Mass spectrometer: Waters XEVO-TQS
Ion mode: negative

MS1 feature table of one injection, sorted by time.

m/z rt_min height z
454.556 6.56 1.1e7 -
456.028 6.56 8.7e6 -
392.961 6.56 8.1e6 -
183.060 6.56 7.3e6 -
337.319 6.56 7.2e6 -
393.345 6.56 6.2e6 -
393.153 6.56 6.2e6 -
182.932 6.56 6.0e6 -
456.348 6.56 5.6e6 -
247.545 6.59 6.4e6 -
393.089 6.59 6.2e6 -
169.484 6.63 6.6e6 -
224.364 6.66 5.7e6 -
180.563 6.70 8.6e6 -
224.556 6.70 6.9e6 -
225.069 6.70 6.5e6 -
224.749 6.73 9.3e6 -
247.801 6.73 8.2e6 -
224.428 6.73 7.4e6 -
247.865 6.73 7.2e6 -
247.609 6.73 6.5e6 -
226.798 6.73 5.9e6 -
225.197 6.73 5.8e6 -
248.186 6.73 5.6e6 -
248.250 6.73 5.1e6 -
137.336 6.73 5.0e6 -
469.730 6.76 1.0e7 -
212.774 6.76 5.8e6 -
226.606 6.76 5.7e6 -
468.769 6.80 1.4e7 -
469.346 6.80 1.3e7 -
468.705 6.80 1.2e7 -
469.666 6.80 1.0e7 -
468.641 6.80 8.4e6 -
342.186 6.80 7.6e6 -
212.838 6.80 6.6e6 -
225.133 6.80 6.1e6 -
179.346 6.80 6.0e6 -
181.267 6.80 5.7e6 -
226.670 6.80 5.7e6 -
